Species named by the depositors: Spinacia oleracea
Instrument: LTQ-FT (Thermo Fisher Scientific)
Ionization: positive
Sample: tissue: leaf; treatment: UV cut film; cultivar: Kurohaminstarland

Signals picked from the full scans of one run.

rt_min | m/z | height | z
0.40 | 203.098 | 1.2e4 | -
0.40 | 270.146 | 1.0e4 | 3
0.40 | 304.643 | 9.5e3 | -
0.40 | 270.313 | 8.7e3 | -
0.88 | 405.207 | 1.7e4 | -
0.88 | 405.458 | 1.4e4 | -
0.88 | 304.640 | 9.6e3 | -
2.17 | 270.146 | 1.3e4 | -
2.17 | 405.209 | 1.2e4 | -
2.17 | 270.313 | 1.1e4 | -
2.17 | 405.459 | 1.0e4 | -
2.17 | 203.098 | 9.4e3 | 3
3.56 | 405.207 | 2.4e4 | -
3.56 | 405.458 | 1.8e4 | -
3.56 | 1361.771 | 1.3e4 | -
3.56 | 818.417 | 1.2e4 | 2
3.56 | 203.098 | 1.1e4 | -
3.56 | 270.146 | 9.2e3 | -
3.56 | 829.895 | 8.5e3 | -
3.56 | 270.313 | 7.9e3 | -
3.74 | 405.207 | 2.3e4 | -
3.74 | 405.458 | 1.7e4 | -
3.74 | 1360.767 | 1.4e4 | 2
3.74 | 304.640 | 1.3e4 | -
3.74 | 308.001 | 1.2e4 | 1
3.74 | 818.416 | 9.6e3 | 2
3.74 | 829.387 | 9.0e3 | 1
3.74 | 270.146 | 8.5e3 | -
4.95 | 405.207 | 1.1e4 | -
4.95 | 405.458 | 8.0e3 | -
5.17 | 405.207 | 2.0e4 | -
5.17 | 308.001 | 1.4e4 | 1
5.17 | 405.458 | 1.3e4 | -
5.17 | 1360.765 | 1.2e4 | 2
5.17 | 822.411 | 9.7e3 | 2
5.49 | 405.207 | 1.2e4 | -
5.49 | 810.889 | 1.1e4 | -
5.49 | 405.458 | 9.1e3 | -
6.22 | 552.843 | 8.3e3 | -
6.25 | 148.060 | 2.3e4 | -
6.25 | 148.061 | 1.6e4 | -
6.25 | 614.254 | 1.4e4 | -
6.25 | 691.035 | 1.3e4 | -
6.25 | 502.575 | 9.8e3 | -
6.25 | 425.258 | 9.3e3 | -
6.25 | 460.695 | 8.9e3 | -
6.28 | 343.124 | 1.9e4 | -
6.28 | 258.110 | 1.1e4 | -
6.28 | 394.876 | 8.7e3 | -
6.31 | 552.821 | 1.1e4 | -
6.31 | 204.087 | 8.7e3 | -
6.34 | 284.134 | 1.0e4 | -
6.34 | 399.145 | 8.3e3 | -
6.41 | 490.177 | 2.2e4 | -
6.41 | 722.236 | 1.5e4 | -
6.41 | 690.983 | 9.8e3 | -
6.44 | 723.197 | 2.4e4 | -
6.44 | 384.150 | 2.2e4 | -
6.44 | 361.134 | 1.8e4 | -
6.44 | 108.372 | 1.5e4 | -
6.44 | 487.166 | 1.1e4 | -
6.44 | 502.550 | 1.0e4 | -
6.44 | 460.672 | 9.8e3 | -
6.47 | 376.038 | 2.7e4 | -
6.47 | 378.035 | 2.4e4 | -
6.47 | 380.033 | 9.4e3 | -
6.47 | 289.092 | 8.2e3 | -
6.59 | 502.581 | 2.8e4 | -
6.59 | 425.262 | 2.8e4 | -
6.59 | 223.457 | 2.0e4 | -
6.59 | 352.259 | 2.0e4 | -
6.59 | 325.193 | 1.8e4 | -
6.59 | 325.199 | 1.8e4 | -
6.62 | 327.736 | 2.8e4 | -
6.62 | 117.416 | 2.7e4 | -
6.62 | 327.744 | 2.4e4 | -
6.62 | 176.124 | 2.3e4 | -
6.62 | 327.731 | 2.3e4 | -
6.62 | 552.790 | 2.2e4 | -
6.62 | 223.460 | 1.9e4 | -
6.62 | 117.583 | 1.7e4 | -
6.64 | 345.509 | 2.9e4 | -
6.64 | 390.200 | 2.9e4 | -
6.64 | 118.086 | 2.8e4 | -
6.64 | 352.250 | 2.5e4 | -
6.64 | 325.186 | 2.3e4 | -
6.64 | 614.209 | 2.3e4 | -
6.64 | 368.534 | 1.9e4 | -
6.64 | 394.857 | 1.8e4 | -
6.64 | 307.121 | 1.6e4 | -
6.64 | 117.583 | 1.4e4 | -
6.64 | 425.230 | 1.4e4 | -
6.67 | 394.889 | 3.1e4 | -
6.67 | 359.742 | 2.3e4 | -
6.67 | 235.180 | 1.5e4 | -
6.67 | 307.131 | 8.7e3 | -
6.73 | 345.520 | 1.6e4 | -
6.73 | 457.115 | 1.4e4 | -
6.76 | 726.360 | 2.1e4 | -
6.76 | 343.123 | 1.4e4 | -
